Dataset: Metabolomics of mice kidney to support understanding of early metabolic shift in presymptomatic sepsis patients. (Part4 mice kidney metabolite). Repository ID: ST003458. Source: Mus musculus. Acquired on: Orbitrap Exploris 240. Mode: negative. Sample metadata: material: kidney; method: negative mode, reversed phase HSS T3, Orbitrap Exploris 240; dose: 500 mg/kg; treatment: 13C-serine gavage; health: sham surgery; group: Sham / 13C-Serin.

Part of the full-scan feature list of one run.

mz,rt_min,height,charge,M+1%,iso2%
571.296,7.29,5.8e4,-,-,-
186.114,7.30,1.3e5,-,-,-
155.071,7.30,5.3e4,-,-,-
255.070,7.32,5.2e4,-,-,-
348.051,7.33,1.7e5,-,-,-
338.023,7.33,1.1e5,-,-,-
362.031,7.33,6.1e4,-,-,-
340.019,7.33,4.3e4,-,-,-
247.136,7.33,4.1e4,-,-,-
402.261,7.34,8.6e4,-,-,-
392.232,7.34,7.3e4,-,-,-
356.255,7.34,7.0e4,-,-,-
470.248,7.34,6.8e4,-,-,-
759.877,7.35,5.9e4,-,-,-
145.087,7.35,4.5e4,-,-,-
214.145,7.36,2.0e5,-,-,-
303.145,7.36,5.8e4,-,-,-
236.096,7.38,3.1e5,-,-,-
253.192,7.38,3.0e5,-,-,-
357.197,7.38,1.2e5,-,-,-
199.098,7.38,1.2e5,-,-,-
255.062,7.39,1.0e5,-,-,-
371.255,7.39,6.4e4,-,-,-
385.961,7.40,1.7e5,-,-,-
241.039,7.40,8.0e4,-,-,-
384.861,7.40,7.1e4,-,-,-
375.932,7.40,5.0e4,-,-,-
511.819,7.40,3.8e4,-,-,-
287.198,7.41,2.2e5,-,-,-
185.082,7.41,1.1e5,-,-,-
85.947,7.43,2.1e5,-,-,-
101.934,7.44,1.8e5,-,-,-
210.077,7.44,6.1e4,-,-,-
299.027,7.46,1.0e5,-,-,-
152.035,7.47,5.2e4,-,-,-
386.230,7.48,1.2e5,-,-,-
500.223,7.48,1.1e5,-,-,-
432.235,7.48,4.0e4,-,-,-
165.979,7.49,2.1e5,-,-,-
159.103,7.49,4.0e4,-,-,-
213.113,7.51,6.7e4,-,-,-
168.103,7.51,6.4e4,-,-,-
225.149,7.52,3.6e4,-,-,-
271.155,7.54,1.3e5,-,-,-
185.118,7.54,9.6e4,-,-,-
269.085,7.54,7.2e4,-,-,-
294.065,7.55,6.6e4,-,-,-
228.160,7.56,2.9e5,-,-,-
188.951,7.56,7.7e4,-,-,-
250.976,7.58,2.0e5,-,-,-
134.988,7.58,1.2e5,-,-,-
417.213,7.58,9.0e4,-,-,-
345.155,7.59,1.2e5,-,-,-
287.150,7.59,8.8e4,-,-,-
152.035,7.59,7.1e4,-,-,-
259.872,7.60,3.8e4,-,-,-
159.103,7.61,4.6e4,-,-,-
462.878,7.62,1.1e5,-,-,-
221.082,7.64,7.1e4,-,-,-
175.942,7.64,4.8e4,-,-,-
325.166,7.66,3.8e4,-,-,-
299.198,7.68,3.0e5,-,-,-
431.229,7.68,2.1e5,1,19,-
413.192,7.68,7.5e4,-,-,-
403.953,7.68,6.3e4,-,-,-
329.085,7.69,1.1e5,-,-,-
312.836,7.69,4.9e4,-,-,-
338.874,7.69,4.1e4,-,-,-
283.101,7.71,5.9e4,-,-,-
387.098,7.72,1.8e5,-,-,-
199.134,7.72,1.8e5,-,-,-
371.104,7.72,9.7e4,-,-,-
173.118,7.72,9.4e4,-,-,-
415.234,7.72,4.4e4,-,-,-
281.027,7.73,1.7e5,-,-,-
298.047,7.73,1.1e5,-,-,-
405.942,7.73,7.9e4,-,-,-
511.821,7.73,3.7e4,-,-,-
416.207,7.76,9.6e4,-,-,-
219.951,7.76,8.3e4,-,-,-
253.144,7.78,1.0e5,-,-,-
459.980,7.79,1.6e5,-,-,-
211.134,7.79,4.7e4,-,-,-
464.803,7.80,4.3e4,-,-,-
754.739,7.80,3.8e4,-,-,-
608.809,7.81,1.0e5,-,-,-
129.976,7.81,9.4e4,-,-,-
381.987,7.82,2.8e5,-,-,-
363.924,7.82,1.9e5,-,-,-
371.958,7.82,1.3e5,-,-,-
321.982,7.82,1.2e5,-,-,-
427.989,7.82,1.1e5,-,-,-
365.922,7.82,1.0e5,-,-,-
173.118,7.82,6.6e4,-,-,-
194.924,7.82,6.0e4,-,-,-
451.970,7.83,1.7e5,-,-,-
370.003,7.83,9.9e4,-,-,-
447.980,7.83,7.6e4,-,-,-
398.956,7.83,7.5e4,-,-,-
676.797,7.83,6.7e4,-,-,-
